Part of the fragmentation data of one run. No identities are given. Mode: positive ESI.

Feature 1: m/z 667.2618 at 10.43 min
strong (>30%): 465.2255 503.2407 504.2426 549.2816 550.2921 593.2744 594.2769
medium (5-30%): 226.9525 466.2289 479.2376 480.2507 481.2538 575.2714 607.2896 608.2952 609.2907 635.2875 636.2863

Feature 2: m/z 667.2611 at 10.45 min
strong (>30%): 465.2253 549.2848 593.2746 594.2803
medium (5-30%): 226.9525 362.9247 466.2313 479.2420 480.2509 481.2469 503.2417 504.2522 550.2765 565.2745 575.2698 576.2738 607.2939 635.2827

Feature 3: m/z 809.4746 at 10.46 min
strong (>30%): 301.0877 385.1812 497.3125 498.3104 569.3300 626.4040 721.4451 722.4485 791.5206
medium (5-30%): 195.0608 226.9530 243.0874 371.1688 373.1108 570.3279 611.3811 669.4152 681.4445

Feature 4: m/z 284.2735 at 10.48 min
strong (>30%): 109.1013 137.1792 139.1068 144.1516 155.1076 166.1646 190.1773 207.1707 215.8831 216.9212 217.8890 226.2334 231.8690 235.9141 266.2902 268.2995 273.0786 282.2725

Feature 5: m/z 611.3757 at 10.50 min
strong (>30%): 115.1130 202.0496 226.9539 240.9112 243.8362 301.2007 336.9350 343.1280 393.2059 405.8722 408.4544 555.4748 591.1688 600.4318 600.9354 608.6520 609.2939 609.4312

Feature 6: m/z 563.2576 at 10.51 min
strong (>30%): 158.9622 226.9557 357.1563 362.9241 430.9085 433.2263 435.2578 447.2158 447.2995 461.2350 507.2801 517.2712 535.2598 535.3050 537.2734 547.2728 561.4041
medium (5-30%): 561.1887

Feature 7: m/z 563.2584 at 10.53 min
strong (>30%): 226.9504 294.9373 362.9297 433.2011 433.2419 435.2567 447.2192 448.2292 461.2321 518.2621 534.2543 535.2794
medium (5-30%): 449.2149 462.2355 507.2696 521.2832 536.2864 549.2701

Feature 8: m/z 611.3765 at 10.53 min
strong (>30%): 132.9846 153.0894 200.9648 226.9548 242.9306 268.9377 268.9606 279.1908 303.2146 404.9192 412.9034 416.2466 465.3595 509.3258 576.3920 600.4430 609.3732 609.8678

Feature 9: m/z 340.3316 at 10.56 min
strong (>30%): 184.8846 198.1810 296.1478 296.1923 302.0819 303.2939 338.0983 338.2675 338.3342

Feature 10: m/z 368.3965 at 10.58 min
strong (>30%): 184.8876 199.9661 201.9559 243.0036 252.8780 253.8759 324.3321 328.2037 329.2357 349.3230 351.2898 366.1564

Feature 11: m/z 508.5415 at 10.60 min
strong (>30%): 144.0776 166.0929 171.0645 226.9499 268.8459 291.8785 298.0688 306.8941 308.8964 311.2094 338.9597 338.9853 371.1648 372.9781 391.4040 447.1644 505.1907 506.3337

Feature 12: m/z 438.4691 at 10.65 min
strong (>30%): 135.0088 144.8722 184.8932 186.8823 244.0822 252.8662 270.3204 288.9286 301.1716 322.8718 340.1709 363.3596 368.6981 371.1863 373.1521 374.2987 381.7904 436.4896

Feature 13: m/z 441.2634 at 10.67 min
strong (>30%): 438.5059 439.5045
medium (5-30%): 157.0154 162.9066 186.0563 215.0135 226.9558 243.2872 260.8984 307.1581 330.9187 362.3403 372.1743 397.1557 402.9876 430.7296 438.7719 439.1763

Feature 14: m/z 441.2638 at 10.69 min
strong (>30%): 438.5032 439.5093
medium (5-30%): 128.9524 151.0722 158.9650 206.0957 220.8394 231.8516 260.8821 279.1613 306.8950 316.0461 321.7362 347.8119 371.1613 372.1651 439.1509 439.4659

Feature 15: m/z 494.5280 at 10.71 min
strong (>30%): 226.9539
medium (5-30%): 158.9660 200.8743 270.3215 271.3253 292.9609 309.3409 336.2537 343.9763 406.3412 417.7418 423.1941 430.9043 431.2404 459.3080 491.4857 492.3058 492.5525

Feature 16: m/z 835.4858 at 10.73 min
strong (>30%): 226.9516
medium (5-30%): 90.9887 158.9651 227.9581 277.2253 288.9313 289.8184 333.2060 362.9270 397.2415 430.9138 432.9249 498.9009 515.2836 566.8954 634.8822 702.8635 761.5220

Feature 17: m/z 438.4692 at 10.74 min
strong (>30%): 156.9899 214.2549 226.0929 226.9556 235.1660 279.1606 285.1245 301.1765 306.9025 310.6831 315.1402 346.7837 359.8543 371.1624 372.1716 380.9190 399.1946 435.3585

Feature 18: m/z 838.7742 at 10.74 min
strong (>30%): 158.9634 226.9527 362.9272 566.8867
medium (5-30%): 92.0568 145.9904 187.0887 226.9886 252.8741 322.8788 352.8064 430.9120 498.9056 634.8779 702.8639 702.9650 770.8557 835.5714

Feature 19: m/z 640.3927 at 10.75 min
strong (>30%): 158.9611 226.9513 265.2749 265.9691 283.2638 284.2783 285.2657 347.1618 358.2704 371.1680 454.9251 504.8453 544.0649 544.5432 571.5756 590.5106 607.4023 638.6957

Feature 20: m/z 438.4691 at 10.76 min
strong (>30%): 158.9734 182.0298 185.8850 214.2534 240.2676 243.9460 268.2914 270.3196 315.0092 348.7542 360.2505 361.7744 364.1177 371.1635 398.6904 400.2457 406.7261 431.4467

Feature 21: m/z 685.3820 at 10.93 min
strong (>30%): 226.9502 430.9111 599.8517 683.4323
medium (5-30%): 122.0958 329.2357 345.2320 362.9336 379.2074 388.2797 446.7096 472.8806 537.4229 541.1481 594.1863 619.4556 619.5268 650.9116

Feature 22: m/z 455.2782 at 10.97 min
strong (>30%): 184.8865 187.0363 189.0887 218.9175 226.9488 228.9651 244.0714 252.8805 262.0905 320.8717 348.7569 370.9656 408.3562 413.2681 414.2654 453.2016 453.2894 453.5187

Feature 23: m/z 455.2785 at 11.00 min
strong (>30%): 144.9364 146.9827 175.0230 239.1502 239.8494 252.8777 302.1821 315.1620 369.8787 382.3649 385.1787 386.2001 389.1470 412.2719 413.2701 435.3829 453.2841 453.5226

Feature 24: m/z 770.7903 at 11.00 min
strong (>30%): 226.9522 362.9240 430.9127
medium (5-30%): 158.9639 184.8926 254.8854 293.1583 353.3145 385.2229 432.9154 485.3967 498.8989 499.9145 536.7772 566.8878 633.4614 634.8741 767.5471

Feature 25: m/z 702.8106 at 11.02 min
strong (>30%): 226.9520 430.9138 498.8965
medium (5-30%): 143.8843 155.9667 158.9647 228.9631 289.1888 303.1209 303.3112 362.9301 431.9167 469.9345 498.9359 566.8886 634.8672 683.0876 700.9670

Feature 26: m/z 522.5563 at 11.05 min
strong (>30%): 184.8866 188.1030 254.2826 270.2856 270.3172 271.3226 282.3223 325.3300 385.1778 388.8574 389.8510 423.2601 455.3085 479.2871 520.4884 520.5814 521.0321
medium (5-30%): 226.9422

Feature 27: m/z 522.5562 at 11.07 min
strong (>30%): 159.9134 184.8918 270.3159 271.3154 320.8636 453.1480 520.5706
medium (5-30%): 226.9468 298.3473 299.2108 317.9019 321.8638 455.9868 456.8372 477.2146 485.7786 519.8433 520.3278

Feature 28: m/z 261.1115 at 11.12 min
strong (>30%): 98.9528 100.0743 178.9868 184.8872 200.9784 243.1742 258.2677 259.0231 259.0840 259.1122 259.1527 259.2838

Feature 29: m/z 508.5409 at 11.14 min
strong (>30%): 129.9917 172.1181 175.1604 204.1117 226.9566 257.1310 302.2105 332.7779 338.3780 371.1613 395.2849 433.3431 438.2666 439.1556 467.3368 472.7564 487.1974 505.3697

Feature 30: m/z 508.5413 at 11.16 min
strong (>30%): 155.0659 158.9649 226.9532 241.2329 242.2510 264.8574 337.3428 372.1663 372.2529 399.1804 437.2310 439.0588 439.1581 453.7848 467.3413 469.3233 503.9983 506.7723

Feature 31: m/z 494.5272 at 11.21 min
strong (>30%): 226.9508
medium (5-30%): 52.9888 158.9633 190.9023 242.2861 268.2974 270.3045 288.9137 294.9358 362.9260 363.7830 427.2264 446.2086 447.7697 455.3126 476.7571 491.4130 492.7816

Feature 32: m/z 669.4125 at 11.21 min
strong (>30%): 158.9633 226.9534 227.9553 283.2564 294.9377 362.9249 383.2600 430.9137 498.9113 608.8093 659.4744 666.9864 667.3978
medium (5-30%): 255.1488 312.2981 340.6793 580.3052 658.4679

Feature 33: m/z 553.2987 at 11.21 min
strong (>30%): 497.2776 498.2793
medium (5-30%): 441.2126 499.2790 551.3552 551.6279
weak (<5%): 550.8297

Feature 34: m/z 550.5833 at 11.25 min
strong (>30%): 497.2807
medium (5-30%): 364.1722 441.2112 475.2895 498.2839 548.5820
weak (<5%): 251.0508 282.3161 307.1085

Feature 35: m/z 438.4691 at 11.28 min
strong (>30%): 215.2600 239.1433 240.1570 261.1537 265.2382 270.2828 286.3109 305.0874 321.8662 368.2221 371.1641 372.1624 376.8188 377.3599 389.8450 399.2576 435.1615 436.2103

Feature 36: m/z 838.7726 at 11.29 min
strong (>30%): 226.9498 566.8827 702.8630
medium (5-30%): 158.9612 164.1129 204.9958 294.9348 313.2727 362.9330 430.9153 472.9053 485.1892 498.8852 585.4429 586.4471 634.8713 705.3546 770.8472

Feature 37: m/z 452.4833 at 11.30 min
strong (>30%): 153.8139 158.9658 180.9893 188.9906 228.2373 262.0299 267.1319 307.2054 336.8447 350.9913 383.2097 385.1755 407.3523 411.1409 424.2217 449.3636 450.4316 450.4950

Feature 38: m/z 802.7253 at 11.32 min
strong (>30%): 226.9509 430.9125
medium (5-30%): 147.0501 158.9646 191.7917 242.8484 284.8016 362.9260 498.9048 526.3836 532.8342 551.5919 566.9090 689.4365 731.6830 770.8475 795.3302 800.5565

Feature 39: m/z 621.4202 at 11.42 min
strong (>30%): 139.0328 198.0475 211.0582 212.0661 214.0455 216.9224 226.9570 253.1022 281.1302 311.2943 335.2641 351.0637 407.2758 453.1749 477.3553 478.3690 507.3534 619.4371

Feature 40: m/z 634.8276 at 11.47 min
strong (>30%): 158.9644 226.9520 362.9250 430.9117
medium (5-30%): 184.8912 226.2453 306.2156 353.1686 362.3954 445.5327 498.9044 553.2855 566.8867 631.5443 632.1080 632.4500 632.5099 633.1023

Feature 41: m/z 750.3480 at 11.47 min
strong (>30%): 709.3798 710.3835 711.3812
medium (5-30%): 158.9644 226.9511 447.8883 498.8982 592.8191 645.4797 693.3460 693.5608 695.3348 712.3758 746.8635 747.5765 747.8452 748.5493 748.7126

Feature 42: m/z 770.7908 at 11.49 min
strong (>30%): 226.9498 634.8758
medium (5-30%): 158.9627 200.9359 207.1333 277.1452 294.9358 343.1050 362.9247 430.9156 498.8979 566.8929 567.8927 702.4043 702.8586 742.9775 752.6053 767.0170

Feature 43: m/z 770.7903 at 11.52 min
strong (>30%): 226.9519 362.9257 430.9138 498.9064
medium (5-30%): 147.1185 158.9639 200.9568 325.2482 367.1906 417.0146 431.9255 471.9442 473.0677 500.9059 521.7527 566.8932 634.8806 702.8791

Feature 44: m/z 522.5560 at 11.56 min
strong (>30%): 184.8920 185.8911 270.3179 271.3200 320.8636 388.8519 519.3364 520.5497
medium (5-30%): 216.9258 226.9528 271.2841 297.2932 298.3133 318.9962 421.5134 455.0274 483.3345 520.2839

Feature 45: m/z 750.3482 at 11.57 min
strong (>30%): 709.3815 710.3824 711.3796
medium (5-30%): 693.3448 712.3824

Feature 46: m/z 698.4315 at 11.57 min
strong (>30%): 226.9524 566.8907
medium (5-30%): 158.9646 266.1381 281.9344 311.2930 321.1790 359.1640 362.9262 430.9143 462.8983 474.9223 498.9019 639.4224 694.4063 695.4885 695.5570 696.6492

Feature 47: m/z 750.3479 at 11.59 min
strong (>30%): 709.3808 710.3853 711.3821
medium (5-30%): 712.3824
weak (<5%): 693.3460

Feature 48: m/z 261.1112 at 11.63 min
strong (>30%): 178.9979 190.9819 199.9758 219.0946 259.0847 259.1148 259.1544

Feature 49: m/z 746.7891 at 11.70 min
strong (>30%): 709.3802 710.3841
medium (5-30%): 693.3456 711.3788

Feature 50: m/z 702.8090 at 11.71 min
strong (>30%): 158.9653 226.9514 345.1584 401.2243 430.9172 498.8980 699.4872
medium (5-30%): 147.1161 289.0976 290.1041 305.0750 362.9288 363.1462 417.1989 431.9286 566.8949 634.8734 698.9938

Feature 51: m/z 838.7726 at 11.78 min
strong (>30%): 226.9508
medium (5-30%): 158.9623 227.9530 291.1963 294.9308 348.7092 362.9277 430.9192 498.8958 566.8922 585.4577 586.2128 587.4664 634.8725 635.8799 702.8526 770.8361 800.3193

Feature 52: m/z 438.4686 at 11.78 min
strong (>30%): 102.0892 130.1615 216.0583 242.2501 320.8592 354.9772 369.9932 371.1643 372.1593 373.1560 374.1855 435.2164 436.1843 436.2342

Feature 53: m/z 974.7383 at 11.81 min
strong (>30%): 226.9521 430.9168
medium (5-30%): 158.9668 227.9575 294.9460 310.1258 362.9279 438.4996 634.8730 702.8604 737.8348 770.8547 772.8674 838.8352 839.8497 907.8282 972.7017 972.8223

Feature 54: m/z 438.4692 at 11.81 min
strong (>30%): 228.2258 236.9121 242.2459 280.2626 305.1375 338.1105 369.0836 369.1486 371.1704 372.1682 399.1919

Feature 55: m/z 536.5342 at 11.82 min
strong (>30%): 128.9568 160.9701 163.9023 256.2670 281.3201 284.2946 285.2968 326.3444 362.9157 438.4604 467.3541 492.5471 494.5407 533.4133 533.5571 534.5578
medium (5-30%): 158.1468 366.7591

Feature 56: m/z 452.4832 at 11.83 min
strong (>30%): 158.9673 190.9801 216.2581 216.9172 218.9209 226.9448 228.2640 256.2670 258.2749 259.2770 281.3134 286.9460 371.1687 386.2247 404.7988 414.2718 449.2722 450.3613

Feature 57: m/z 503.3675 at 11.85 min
strong (>30%): 171.0647 224.2384 226.9478 243.9387 254.2919 265.9560 284.2649 296.9397 320.8602 371.1518 371.1894 389.8506 436.1562 485.9544 500.5128 501.2549 501.3465 501.5171

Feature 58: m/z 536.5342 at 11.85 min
strong (>30%): 206.1067 226.9493 257.2712 270.3138 284.2938 285.2982 285.3398 289.1243 324.3396 453.7806 471.7913 475.9331 494.5243 495.2957 498.8278 500.3002 521.5881 533.3786

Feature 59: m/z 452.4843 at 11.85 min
strong (>30%): 97.1063 143.1475 178.9950 180.9870 214.2430 235.1294 253.8795 256.2794 267.1421 311.7716 313.1824 385.1688 387.2143 413.2591 415.2399 436.2560 437.3042 450.2973

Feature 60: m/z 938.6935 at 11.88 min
strong (>30%): 226.9529
medium (5-30%): 159.9715 243.9419 294.9451 362.9264 430.9110 474.9092 498.9015 566.8959 567.9037 571.2518 574.2484 634.8763 638.5067 659.2783 702.8693 839.8300 935.5654

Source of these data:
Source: Cyanobacteria
Acquired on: maXis
Preparation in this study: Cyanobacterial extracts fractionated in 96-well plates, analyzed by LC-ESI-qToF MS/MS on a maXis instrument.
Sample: method: LC-ESI-qToF MS/MS, maXis
Study: Cyanobacteria
Repository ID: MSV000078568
